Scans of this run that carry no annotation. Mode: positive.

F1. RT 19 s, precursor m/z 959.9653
{"Mz": [959.9679,751.2003,736.7169,720.9993,718.4914,691.9576,679.9969,677.9213,626.9335,613.4153,565.9595,560.0799,553.9351,527.8662,426.0302,375.9105,234.9851,177.0623], "h": [1.000,0.134,0.194,0.141,0.161,0.154,0.154,0.130,0.191,0.137,0.247,0.144,0.167,0.184,0.164,0.177,0.127,0.164]}

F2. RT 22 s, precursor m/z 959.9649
{"Mz": [959.9575,922.0155,790.0051,781.9304,751.0321,748.9449,684.1547,655.9747,654.9029,453.9467,420.0032,383.1150,314.0634,267.9129,250.9091,203.0551,191.0394,96.9199], "h": [1.000,0.387,0.172,0.161,0.142,0.182,0.153,0.161,0.157,0.157,0.142,0.212,0.161,0.172,0.157,0.266,0.204,0.146]}

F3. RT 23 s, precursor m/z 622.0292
{"Mz": [622.0321,558.0175,540.0054,410.0093,352.9448,290.9240,289.9453,287.9486,274.9302,269.9337,267.9439,248.9148,247.9332,245.9361,243.9423,227.9249,225.9296,167.9423], "h": [1.000,0.035,0.109,0.022,0.029,0.022,0.025,0.022,0.034,0.043,0.034,0.023,0.042,0.044,0.024,0.041,0.042,0.024]}

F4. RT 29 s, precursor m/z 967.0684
{"Mz": [923.0207,922.0044,740.4478,685.5800,565.9783,545.9616,525.9318,401.9581,359.0167,339.9476,321.9265,306.1370,252.2199,226.0493,209.9481,176.0663,161.0311,137.9253], "h": [0.151,1.000,0.060,0.060,0.085,0.057,0.059,0.055,0.062,0.055,0.111,0.057,0.074,0.077,0.064,0.077,0.054,0.062]}

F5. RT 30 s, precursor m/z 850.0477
{"Mz": [850.0362,809.0081,807.9958,677.9927,675.9655,630.9397,563.9614,544.1542,340.9196,319.9415,299.9231,291.9403,247.9331,245.9371,210.0510,182.9704,176.0675,175.9882], "h": [0.105,0.214,1.000,0.063,0.148,0.064,0.064,0.061,0.060,0.057,0.057,0.061,0.076,0.103,0.099,0.063,0.105,0.063]}

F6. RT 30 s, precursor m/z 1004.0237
{"Mz": [944.9942,943.9938,922.0144,854.9768,840.7172,726.8207,582.1196,499.0303,419.8607,402.9585,354.0434,349.9297,341.9370,177.0762,176.0641,175.1204,173.0810,84.0835], "h": [0.187,1.000,0.055,0.055,0.055,0.055,0.067,0.055,0.066,0.055,0.066,0.067,0.054,0.059,0.114,0.062,0.057,0.055]}

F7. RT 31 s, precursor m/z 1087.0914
{"Mz": [1043.8885,924.0106,923.0120,922.0059,789.9969,677.9769,563.9683,321.9267,320.9266,249.9323,247.9324,228.9104,227.9294,173.0830,169.0495,166.0862,150.0926,120.0810], "h": [0.027,0.072,0.205,1.000,0.093,0.041,0.028,0.029,0.048,0.035,0.034,0.029,0.026,0.030,0.030,0.177,0.026,0.048]}

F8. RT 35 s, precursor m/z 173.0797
{"Mz": [173.0773,159.1002,158.0544,149.9417,143.9952,141.0368,139.0039,136.9026,131.9309,125.0911,121.0062,116.9547,96.0855,84.9590], "h": [1.000,0.056,0.091,0.094,0.070,0.088,0.110,0.043,0.075,0.094,0.139,0.091,0.051,0.241]}

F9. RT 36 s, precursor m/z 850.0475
{"Mz": [809.0121,807.9990,807.6577,675.9988,655.9741,583.9843,343.0748,299.9220,297.8996,265.9638,259.0579,247.9284,246.9305,245.9371,238.9766,211.1306,203.0474,155.0056], "h": [0.151,1.000,0.076,0.068,0.092,0.062,0.060,0.059,0.054,0.057,0.057,0.060,0.076,0.108,0.076,0.059,0.057,0.080]}

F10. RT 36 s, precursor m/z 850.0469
{"Mz": [850.0494,810.0057,809.0060,808.0004,583.9771,518.7975,484.8261,481.9480,402.9674,399.0140,319.8501,309.9769,229.0577,210.0485,185.9470,175.0411,135.0006,133.0028], "h": [0.293,0.056,0.271,1.000,0.047,0.042,0.048,0.057,0.044,0.047,0.042,0.062,0.044,0.058,0.062,0.046,0.063,0.042]}

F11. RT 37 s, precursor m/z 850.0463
{"Mz": [809.0076,807.9988,676.0009,642.9077,543.9509,509.1754,451.9659,431.9476,371.9801,363.9708,319.9301,314.8885,303.0125,299.9192,275.9243,228.0187,215.9673,80.9479], "h": [0.162,1.000,0.162,0.102,0.154,0.099,0.124,0.118,0.096,0.102,0.094,0.099,0.149,0.094,0.096,0.088,0.121,0.099]}

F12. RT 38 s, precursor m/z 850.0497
{"Mz": [850.0618,808.9929,808.0030,676.7307,641.8520,583.2957,561.9692,472.9431,397.9589,317.9426,299.9340,279.9285,245.9348,228.9053,225.0949,215.9656,206.0067,168.9428], "h": [0.262,0.151,1.000,0.055,0.052,0.049,0.056,0.053,0.049,0.067,0.059,0.067,0.055,0.062,0.065,0.056,0.053,0.065]}

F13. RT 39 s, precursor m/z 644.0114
{"Mz": [644.0116,606.5110,601.1022,580.7430,552.7526,503.8594,484.1385,481.2876,468.6744,464.9456,443.9913,414.9620,356.8725,331.2161,286.9751,276.7942,154.0865,124.0299], "h": [1.000,0.050,0.076,0.050,0.052,0.066,0.064,0.068,0.101,0.070,0.045,0.076,0.078,0.054,0.054,0.064,0.050,0.070]}

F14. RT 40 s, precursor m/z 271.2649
{"Mz": [271.2656,238.2313,235.0551,211.0178,197.9786,187.9100,180.9339,176.9819,138.0465,137.0254,126.0862,125.0181,111.1170,111.0815], "h": [1.000,0.081,0.081,0.141,0.145,0.077,0.098,0.118,0.104,0.128,0.098,0.118,0.135,0.111]}

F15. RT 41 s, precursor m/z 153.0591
{"Mz": [147.0011,136.0427,130.0134,129.9771,125.0638,117.0573,110.1077,110.0348,109.1005,107.9583,95.0873,95.0493,78.9966], "h": [0.750,0.637,0.864,1.000,0.955,0.886,0.591,0.818,0.773,0.273,0.750,0.545,0.728]}

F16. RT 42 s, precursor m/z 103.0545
{"Mz": [103.0545,93.1140,84.9592,84.0809], "h": [1.000,0.090,0.105,0.093]}

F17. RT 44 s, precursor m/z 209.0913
{"Mz": [193.1324,192.0630,185.1189,181.0401,173.1329,168.9741,168.9224,167.0142,163.0261,150.0625,148.0381,146.0580,136.0803,128.0474,119.0398,94.0675,84.9632,83.0824], "h": [0.482,1.000,0.343,0.528,0.315,0.324,0.352,0.333,0.555,0.657,0.306,0.389,0.444,0.324,0.389,0.648,0.417,0.398]}

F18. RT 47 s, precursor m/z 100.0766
{"Mz": [100.0769,87.5251], "h": [1.000,0.091]}

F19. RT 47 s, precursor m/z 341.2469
{"Mz": [341.2496,338.9854,314.0489,313.2059,301.1534,299.3001,298.1355,248.8202,247.2437,243.0651,238.9834,223.2127,210.8736,205.1023,200.0281,194.8418,178.8612,110.0715], "h": [1.000,0.114,0.155,0.128,0.151,0.173,0.142,0.151,0.205,0.137,0.173,0.173,0.142,0.155,0.164,0.219,0.251,0.137]}

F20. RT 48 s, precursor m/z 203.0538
{"Mz": [203.0565,197.0102,181.0411,163.0266,160.9801,159.9697,145.0659,143.9992,143.9585,142.9761,141.9579,136.9544,130.9459,118.9431,116.9745,114.9620,97.9698,84.9584], "h": [0.824,0.173,0.216,0.159,0.143,0.706,0.316,0.138,0.168,0.192,0.597,0.579,0.132,1.000,0.111,0.122,0.176,0.305]}

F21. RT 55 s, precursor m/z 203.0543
{"Mz": [203.0538,180.0222,178.9962,163.0276,161.0126,159.9698,158.9603,145.0170,142.9787,141.9609,136.9526,131.1111,118.9435,116.9697,113.9639,112.9550,97.9682,84.9599], "h": [0.089,0.076,0.125,0.101,0.091,1.000,0.091,0.078,0.148,0.278,0.259,0.076,0.465,0.093,0.216,0.105,0.165,0.368]}

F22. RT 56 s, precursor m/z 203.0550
{"Mz": [181.1260,181.0413,178.9995,177.0065,166.9736,163.0299,162.9983,162.0040,160.9901,159.9698,143.0005,141.9582,136.9549,125.0626,118.9444,101.0589,90.9478,84.9597], "h": [0.224,0.262,0.171,0.182,0.168,0.262,0.171,0.206,0.203,1.000,0.304,0.608,0.381,0.182,0.427,0.171,0.283,0.290]}

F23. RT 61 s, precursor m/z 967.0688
{"Mz": [923.0161,922.0073,921.8971,869.8146,789.9794,783.5790,677.9699,576.1508,562.0861,536.7762,404.8228,391.9643,345.9397,248.9163,212.9188,211.1334,167.9361,164.9196], "h": [0.254,1.000,0.119,0.142,0.327,0.150,0.212,0.177,0.104,0.096,0.185,0.161,0.146,0.112,0.123,0.100,0.119,0.112]}

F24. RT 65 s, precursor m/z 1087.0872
{"Mz": [944.0019,923.0101,922.0124,789.9873,789.9348,677.9770,565.9606,545.9573,455.1413,453.9515,436.9353,339.9331,321.9312,319.9535,229.9235,196.9866,166.0869,120.0804], "h": [0.047,0.103,1.000,0.125,0.041,0.089,0.050,0.046,0.040,0.079,0.040,0.047,0.097,0.056,0.125,0.037,0.146,0.118]}

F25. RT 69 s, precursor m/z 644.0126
{"Mz": [644.0106,585.0137,582.0820,581.1158,578.7028,574.7587,570.2134,554.9080,542.9429,498.2593,456.8884,445.8250,419.0002,385.2273,351.1453,326.7298,289.1668], "h": [1.000,0.056,0.054,0.104,0.051,0.104,0.073,0.062,0.107,0.079,0.051,0.068,0.054,0.121,0.090,0.034,0.051]}

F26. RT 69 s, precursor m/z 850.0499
{"Mz": [809.0148,808.9670,807.9988,789.8319,675.9810,644.0455,639.7860,624.8635,600.7143,585.2286,543.9724,505.8103,403.9511,317.9387,263.0546,247.9270,245.9350,182.9683], "h": [0.160,0.046,1.000,0.050,0.108,0.063,0.043,0.055,0.066,0.047,0.049,0.043,0.043,0.052,0.047,0.055,0.076,0.062]}

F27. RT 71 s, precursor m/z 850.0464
{"Mz": [850.0568,810.0264,809.0007,807.9942,723.8453,718.8036,677.1781,675.9860,563.9684,543.9595,471.9470,446.9864,393.8933,309.9695,254.9709,248.9128,245.9420,236.9636], "h": [0.347,0.097,0.270,1.000,0.088,0.077,0.081,0.070,0.245,0.074,0.097,0.077,0.099,0.097,0.086,0.070,0.083,0.110]}

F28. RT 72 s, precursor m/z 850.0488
{"Mz": [850.0541,809.0006,808.0054,678.8720,675.9852,554.0176,453.9370,431.9514,323.7361,319.9374,317.9366,304.9117,274.0258,245.9381,233.9793,227.9284,216.9574,127.0340], "h": [0.181,0.121,1.000,0.068,0.084,0.101,0.092,0.140,0.088,0.199,0.084,0.078,0.078,0.070,0.101,0.119,0.070,0.068]}

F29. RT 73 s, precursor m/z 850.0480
{"Mz": [850.0557,812.9700,808.9980,808.0014,807.8856,774.0791,741.2560,675.9905,659.8911,543.9710,541.9786,301.9413,257.9818,246.9232,245.9394,238.9535,236.9643,230.9158], "h": [0.361,0.088,0.241,1.000,0.115,0.091,0.091,0.155,0.081,0.084,0.093,0.098,0.081,0.081,0.111,0.103,0.084,0.098]}

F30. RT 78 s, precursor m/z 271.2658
{"Mz": [271.2633,254.2542,246.9525,230.9175,229.0198,213.1215,211.8985,206.8762,186.0114,180.9515,173.9590,172.9724,171.0389,121.9918,113.9621,103.0758,82.0650,79.8928], "h": [1.000,0.146,0.172,0.138,0.172,0.142,0.172,0.125,0.155,0.205,0.109,0.092,0.100,0.151,0.159,0.159,0.205,0.096]}

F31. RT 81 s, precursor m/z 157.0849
{"Mz": [157.0864,153.9573,142.9726,134.9874,131.9762,128.0756,124.9731,117.9611,115.9630,114.9562,113.9648,113.0070,106.9807,104.0308,100.1166,100.0708,97.0280,76.0170], "h": [1.000,0.166,0.270,0.107,0.110,0.110,0.084,0.110,0.117,0.120,0.088,0.097,0.133,0.146,0.123,0.136,0.078,0.088]}

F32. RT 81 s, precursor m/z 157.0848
{"Mz": [157.0867,144.0865,141.0561,139.9715,128.9510,118.9418,116.9794,106.9906,97.9676,97.0610,85.0313,79.0593], "h": [1.000,0.108,0.062,0.132,0.118,0.135,0.087,0.229,0.069,0.132,0.073,0.118]}

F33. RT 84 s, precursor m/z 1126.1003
{"Mz": [944.0040,923.0005,922.0112,789.9846,677.9786,229.9226,207.0865,206.0987,205.0985,203.0544,190.0732,189.0741,188.0718,159.0934,147.0628,146.0599,144.0827,117.0595], "h": [0.038,0.063,0.366,0.036,0.035,0.035,0.031,0.140,1.000,0.037,0.030,0.121,0.956,0.043,0.047,0.183,0.034,0.031]}

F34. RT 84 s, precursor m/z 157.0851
{"Mz": [157.0859,150.9733,142.9529,142.0661,139.9625,133.9823,132.8773,132.0801,130.0678,130.0110,125.0025,117.0574,115.9649,115.0580,115.0101,101.0597,99.0201,98.9818], "h": [1.000,0.162,0.157,0.284,0.183,0.127,0.070,0.542,0.153,0.114,0.100,0.100,0.166,0.183,0.192,0.197,0.179,0.057]}

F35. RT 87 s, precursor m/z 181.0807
{"Mz": [177.9857,170.0342,162.9377,159.9706,159.9210,157.9744,156.9771,141.9582,141.0947,141.0261,140.9689,139.9655,138.0702,123.0421,121.0329,113.9601,110.0709,97.9705], "h": [0.271,0.101,0.070,0.723,0.101,0.085,0.074,1.000,0.076,0.076,0.083,0.126,0.068,0.097,0.087,0.095,0.099,0.114]}

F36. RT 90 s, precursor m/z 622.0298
{"Mz": [622.0284,558.0104,547.0513,540.0053,415.1076,393.9704,343.0103,309.9547,267.9417,259.0049,246.9159,227.0825,206.1002,205.0973,188.0713,159.0879,146.0618,97.0096], "h": [1.000,0.032,0.024,0.050,0.031,0.036,0.023,0.038,0.028,0.028,0.024,0.023,0.065,0.220,0.129,0.029,0.029,0.029]}

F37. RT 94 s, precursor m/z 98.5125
{"Mz": [96.0103,86.0078], "h": [1.000,0.119]}

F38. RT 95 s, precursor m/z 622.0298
{"Mz": [622.0333,539.9960,477.9904,475.9996,413.9835,331.9508,310.9478,294.9430,291.9377,290.9340,287.9442,274.9334,254.9251,246.9217,245.9400,227.9266,225.9303,167.9372], "h": [1.000,0.122,0.113,0.063,0.037,0.042,0.029,0.032,0.039,0.035,0.055,0.040,0.055,0.036,0.041,0.045,0.066,0.034]}

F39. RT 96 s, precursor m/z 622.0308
{"Mz": [622.0306,605.5165,540.0023,493.0068,477.9919,455.9909,351.9586,334.9385,331.9559,290.9306,287.9445,276.9449,245.9373,243.9451,232.9228,227.9253,212.9200,123.0130], "h": [1.000,0.030,0.117,0.027,0.071,0.031,0.047,0.027,0.028,0.042,0.058,0.026,0.048,0.036,0.027,0.047,0.044,0.025]}

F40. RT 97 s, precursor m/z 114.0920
{"Mz": [114.0920,90.9482], "h": [1.000,0.033]}

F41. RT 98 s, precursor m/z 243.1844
{"Mz": [243.1823,235.0417,229.0081,223.1202,209.1886,201.0167,193.1373,189.9733,185.9902,159.9704,143.9651,141.9577,123.1136,114.9604,111.0446,97.9713,84.9519,81.0750], "h": [1.000,0.043,0.034,0.033,0.033,0.062,0.062,0.052,0.042,0.061,0.047,0.034,0.051,0.040,0.047,0.047,0.048,0.047]}

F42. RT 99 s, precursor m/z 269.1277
{"Mz": [261.0078,247.0396,241.0058,233.0127,230.9212,224.9940,216.9488,210.0547,209.0821,195.0688,182.0630,172.0063,160.0444,141.0132,139.0515,127.0407,123.0975,113.9631], "h": [0.209,0.333,0.229,0.216,0.255,0.255,0.222,1.000,0.261,0.294,0.274,0.301,0.327,0.248,0.281,0.209,0.255,0.229]}

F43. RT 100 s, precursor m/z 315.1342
{"Mz": [275.0181,270.7181,268.0988,248.9031,237.0390,236.1066,234.0314,217.1245,216.1273,184.9486,182.0993,159.0687,148.9742,144.0641,133.0652,123.1182,106.0679,79.8862], "h": [0.625,0.638,0.775,0.513,0.513,0.450,0.638,0.462,0.800,0.513,1.000,0.825,0.513,0.650,0.438,0.513,0.475,0.750]}

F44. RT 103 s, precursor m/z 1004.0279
{"Mz": [946.0176,945.0368,944.9753,943.9886,943.8790,814.3624,796.2224,791.7614,690.2737,620.9033,546.0029,539.9484,395.8388,390.8274,369.8776,319.1116,193.0954,86.0862], "h": [0.071,0.057,0.108,1.000,0.103,0.057,0.071,0.059,0.060,0.055,0.060,0.059,0.064,0.064,0.059,0.081,0.055,0.077]}

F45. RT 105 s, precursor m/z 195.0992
{"Mz": [195.0971,185.1191,177.0481,174.0219,173.0429,172.9437,169.9529,167.9899,154.0722,153.0536,138.0642,135.0436,134.9233,124.1083,113.9645,113.9395,110.0676,106.0276], "h": [1.000,0.055,0.078,0.105,0.063,0.081,0.078,0.085,0.068,0.065,0.050,0.065,0.054,0.076,0.054,0.055,0.050,0.055]}

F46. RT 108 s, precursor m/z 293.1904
{"Mz": [293.1923,275.2480,252.9614,243.1244,227.0919,219.1039,217.7841,206.1465,202.1158,193.1357,168.9464,145.0503,123.1182,112.9884,109.1067,104.1095,102.0906,81.0732], "h": [1.000,0.078,0.080,0.083,0.078,0.088,0.092,0.124,0.209,0.175,0.090,0.090,0.105,0.102,0.085,0.083,0.085,0.100]}

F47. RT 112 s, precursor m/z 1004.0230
{"Mz": [946.0073,944.9921,943.9927,943.9207,911.4299,800.7839,748.4263,667.8973,658.3378,580.2769,557.7155,517.9929,475.9047,362.2906,342.8168,303.0293,300.1673,83.0245], "h": [0.069,0.215,1.000,0.100,0.086,0.066,0.056,0.061,0.063,0.068,0.056,0.061,0.088,0.073,0.081,0.058,0.102,0.122]}

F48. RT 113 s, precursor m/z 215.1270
{"Mz": [215.1306,181.1030,169.0813,165.0067,161.0973,106.0361], "h": [1.000,0.154,0.150,0.081,0.138,0.182]}

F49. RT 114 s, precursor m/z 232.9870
{"Mz": [232.9859,210.9534,208.9733,208.1355,176.9719,174.9787,173.0615,169.0108,161.0711,154.0271,153.0266,150.0946,147.0564,125.9881,119.0906,84.9587], "h": [1.000,0.035,0.173,0.126,0.098,0.079,0.063,0.101,0.073,0.117,0.243,0.101,0.192,0.170,0.063,0.123]}

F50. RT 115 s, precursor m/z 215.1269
{"Mz": [215.1251,181.1251,157.0949,134.9872,133.0710,95.0834,84.9604], "h": [1.000,0.085,0.042,0.108,0.100,0.100,0.124]}

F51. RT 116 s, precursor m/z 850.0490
{"Mz": [850.0475,848.0616,809.0031,808.0004,715.4340,675.9848,618.9033,483.0967,442.9921,431.9470,378.9603,284.9740,236.0689,232.9890,227.9272,226.9140,224.9369,175.9889], "h": [0.218,0.076,0.184,1.000,0.076,0.075,0.068,0.111,0.068,0.107,0.069,0.073,0.068,0.199,0.133,0.069,0.073,0.071]}

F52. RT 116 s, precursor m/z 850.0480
{"Mz": [850.0383,825.7956,809.0001,808.0020,676.9792,675.9909,512.9024,454.2678,442.9846,439.0222,329.1829,299.9276,275.9248,266.1082,234.9953,232.9821,228.9091,190.0935], "h": [0.198,0.071,0.121,1.000,0.061,0.120,0.064,0.064,0.075,0.069,0.064,0.090,0.087,0.062,0.068,0.180,0.113,0.061]}

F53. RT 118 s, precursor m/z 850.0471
{"Mz": [850.0537,847.9265,809.0020,808.0012,807.9299,705.6680,693.9965,561.9924,543.9703,455.9868,451.9413,442.9780,392.9871,319.9380,247.9391,236.9699,233.9884,232.9853], "h": [0.157,0.081,0.321,1.000,0.094,0.060,0.095,0.057,0.057,0.057,0.072,0.109,0.057,0.058,0.061,0.074,0.065,0.284]}

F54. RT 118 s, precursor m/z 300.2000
{"Mz": [300.2005,283.9789,272.1659,257.1229,250.1611,246.1592,243.0117,230.1447,224.9383,216.1296,212.9825,197.0814,193.1389,159.0690,143.0938,100.9914,84.0796,81.0708], "h": [1.000,0.104,0.129,0.096,0.104,0.096,0.083,0.088,0.099,0.083,0.136,0.083,0.116,0.116,0.131,0.101,0.086,0.096]}

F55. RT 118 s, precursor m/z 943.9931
{"Mz": [943.9977,940.9971,885.0239,861.4185,849.9083,652.0451,560.9811,537.9481,470.9391,455.0127,438.0300,416.0625,381.0177,280.2468,233.9924,228.0219,185.0824,141.1041], "h": [1.000,0.091,0.084,0.077,0.102,0.079,0.084,0.128,0.079,0.077,0.074,0.135,0.081,0.081,0.079,0.086,0.100,0.095]}

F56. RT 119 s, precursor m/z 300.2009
{"Mz": [300.1979,298.1392,284.9699,279.1898,250.1471,229.1206,227.1410,216.1231,196.9619,193.1394,184.1343,175.9424,165.1648,159.0635,145.0458,123.1170,103.0941,99.0448], "h": [1.000,0.094,0.101,0.101,0.101,0.101,0.126,0.110,0.141,0.607,0.107,0.104,0.097,0.094,0.101,0.211,0.208,0.123]}

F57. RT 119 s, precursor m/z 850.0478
{"Mz": [850.0504,809.0173,807.9984,675.8852,664.9685,658.9720,655.9557,489.8706,442.9812,340.9411,339.9326,319.1387,293.0197,233.9942,232.9883,185.0507,161.0434,132.9896], "h": [0.128,0.101,1.000,0.059,0.066,0.079,0.082,0.062,0.098,0.066,0.062,0.076,0.087,0.060,0.302,0.068,0.075,0.056]}

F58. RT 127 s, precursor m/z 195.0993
{"Mz": [195.1006,193.0766,174.9010,173.0354,172.0740,169.0441,166.0121,164.0726,156.0112,152.9976,149.0257,148.9530,144.9926,136.0822,135.0222,122.0195,120.0737,89.0628], "h": [1.000,0.131,0.165,0.136,0.161,0.178,0.203,0.157,0.136,0.119,0.169,0.169,0.127,0.148,0.144,0.119,0.131,0.136]}

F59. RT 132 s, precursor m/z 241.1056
{"Mz": [241.1072,215.1220,215.0868,197.9820,186.9586,181.9842,181.0906,181.0160,177.0480,165.0878,152.9088,149.0118,144.9877,143.0101,141.9596,116.9669,97.1039,84.0835], "h": [1.000,0.084,0.086,0.127,0.105,0.076,0.073,0.092,0.081,0.084,0.070,0.084,0.108,0.081,0.092,0.062,0.100,0.084]}

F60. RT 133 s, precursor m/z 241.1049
{"Mz": [241.1085,223.0504,209.1252,200.0058,182.1324,170.9922,156.0755,153.0875,147.0861,145.0632,144.9944,144.9559,141.9628,128.9510,113.9415,111.1197,102.0892,101.0599], "h": [1.000,0.059,0.045,0.052,0.085,0.059,0.106,0.037,0.082,0.049,0.042,0.049,0.073,0.057,0.052,0.082,0.080,0.068]}

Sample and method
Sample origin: Homo sapiens
Acquired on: maXis 4G
Preparation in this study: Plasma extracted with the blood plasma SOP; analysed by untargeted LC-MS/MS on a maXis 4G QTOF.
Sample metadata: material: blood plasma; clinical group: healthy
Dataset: Nobel twin study blood plasma
